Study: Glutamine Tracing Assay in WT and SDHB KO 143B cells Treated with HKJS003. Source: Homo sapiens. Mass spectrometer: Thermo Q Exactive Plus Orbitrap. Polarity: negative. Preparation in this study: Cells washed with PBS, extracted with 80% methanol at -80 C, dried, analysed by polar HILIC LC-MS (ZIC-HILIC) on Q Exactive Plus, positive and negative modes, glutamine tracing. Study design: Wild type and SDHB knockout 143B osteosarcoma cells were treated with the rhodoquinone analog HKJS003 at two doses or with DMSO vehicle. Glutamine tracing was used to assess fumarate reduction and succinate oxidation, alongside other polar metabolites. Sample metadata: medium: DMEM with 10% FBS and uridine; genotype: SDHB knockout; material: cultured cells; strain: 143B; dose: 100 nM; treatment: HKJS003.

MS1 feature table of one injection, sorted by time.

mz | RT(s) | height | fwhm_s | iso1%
369.198 | 775 | 5.3e4 | 12 | -
315.046 | 775 | 4.8e4 | 22 | -
301.051 | 775 | 4.6e4 | 23 | -
195.086 | 778 | 2.5e5 | 20 | -
170.996 | 778 | 5.2e4 | 39 | -
156.077 | 778 | 5.1e4 | 20 | -
117.020 | 779 | 1.3e5 | 12 | -
97.003 | 779 | 5.3e4 | 7 | -
126.019 | 779 | 5.0e4 | 19 | -
85.998 | 779 | 4.6e4 | 29 | -
197.082 | 779 | 4.4e4 | 23 | -
192.077 | 780 | 5.5e4 | 7 | -
173.957 | 780 | 5.3e4 | 16 | -
159.893 | 780 | 4.9e4 | 12 | -
186.157 | 782 | 5.1e4 | 39 | -
118.004 | 783 | 6.0e4 | 7 | -
158.054 | 785 | 5.7e4 | 19 | -
186.067 | 785 | 5.0e4 | 12 | -
220.083 | 785 | 4.9e4 | 4 | -
119.035 | 785 | 4.5e4 | 7 | -
140.034 | 785 | 4.3e4 | 30 | -
74.992 | 786 | 1.4e5 | 55 | -
127.039 | 788 | 5.3e4 | 41 | -
116.932 | 788 | 4.4e4 | 7 | -
128.071 | 788 | 4.3e4 | 7 | -
117.020 | 789 | 1.3e5 | 6 | -
123.030 | 789 | 6.7e4 | 39 | -
201.089 | 789 | 5.7e4 | 19 | -
84.027 | 789 | 5.3e4 | 10 | -
154.959 | 791 | 4.5e4 | 12 | -
115.029 | 794 | 6.8e4 | 22 | -
96.044 | 794 | 5.4e4 | 64 | -
182.056 | 794 | 5.3e4 | 9 | -
172.070 | 794 | 5.0e4 | 12 | -
160.070 | 794 | 4.6e4 | 22 | -
156.894 | 795 | 4.5e4 | 16 | -
125.023 | 795 | 4.5e4 | 12 | -
117.019 | 796 | 9.4e4 | 6 | -
97.003 | 796 | 4.8e4 | 7 | -
178.073 | 798 | 4.7e4 | 6 | -
151.039 | 799 | 4.5e4 | 12 | -
196.036 | 801 | 4.5e4 | 22 | -
117.019 | 804 | 1.6e5 | 4 | -
115.014 | 804 | 1.1e5 | 16 | -
132.039 | 804 | 7.3e4 | 16 | -
119.035 | 804 | 6.5e4 | 16 | -
215.093 | 804 | 5.2e4 | 9 | -
92.032 | 804 | 5.2e4 | 15 | -
88.003 | 804 | 4.9e4 | 20 | -
294.831 | 804 | 5.7e4 | 147 | -
196.928 | 805 | 6.3e4 | 93 | -
112.936 | 807 | 1.7e5 | 19 | -
117.020 | 807 | 1.6e5 | 7 | -
76.003 | 807 | 1.1e5 | 29 | -
136.949 | 807 | 7.3e4 | 138 | -
123.038 | 807 | 5.9e4 | 17 | -
84.027 | 807 | 5.5e4 | 9 | -
144.019 | 807 | 5.2e4 | 13 | -
216.853 | 808 | 1.1e5 | 149 | -
84.019 | 808 | 8.4e4 | 22 | -
118.004 | 808 | 7.8e4 | 9 | -
79.029 | 808 | 7.0e4 | 22 | -
199.097 | 808 | 5.1e4 | 30 | -
108.032 | 808 | 4.5e4 | 9 | -
206.163 | 809 | 5.6e4 | 7 | -
129.029 | 809 | 4.7e4 | 20 | -
130.058 | 809 | 4.3e4 | 25 | -
155.070 | 811 | 5.1e4 | 23 | -
156.066 | 811 | 4.6e4 | 19 | -
150.001 | 812 | 5.0e4 | 52 | -
156.894 | 812 | 4.3e4 | 13 | -
117.020 | 814 | 1.3e5 | 4 | -
136.039 | 814 | 5.3e4 | 49 | -
170.046 | 815 | 6.4e4 | 19 | -
186.067 | 815 | 5.5e4 | 6 | -
146.046 | 815 | 5.4e4 | 9 | -
160.070 | 815 | 5.3e4 | 6 | -
164.065 | 815 | 5.2e4 | 15 | -
122.071 | 815 | 5.1e4 | 19 | -
180.041 | 815 | 5.0e4 | 13 | -
176.941 | 817 | 7.4e4 | 145 | -
139.975 | 817 | 4.9e4 | 28 | -
172.070 | 818 | 5.1e4 | 10 | -
206.163 | 818 | 4.9e4 | 9 | -
151.039 | 818 | 4.7e4 | 19 | -
130.094 | 820 | 5.6e4 | 180 | -
135.038 | 820 | 4.4e4 | 13 | -
84.027 | 821 | 4.8e4 | 9 | -
196.895 | 824 | 4.5e4 | 6 | -
188.939 | 827 | 4.8e4 | 57 | -
215.093 | 828 | 7.3e4 | 41 | -
182.047 | 828 | 6.0e4 | 12 | -
197.083 | 828 | 5.3e4 | 30 | -
221.068 | 828 | 4.7e4 | 10 | -
135.030 | 830 | 1.9e5 | 12 | -
74.992 | 830 | 1.8e5 | 68 | -
160.062 | 830 | 1.5e5 | 13 | -
159.030 | 830 | 1.5e5 | 23 | -
143.036 | 830 | 1.1e5 | 10 | -
155.035 | 830 | 8.7e4 | 29 | -
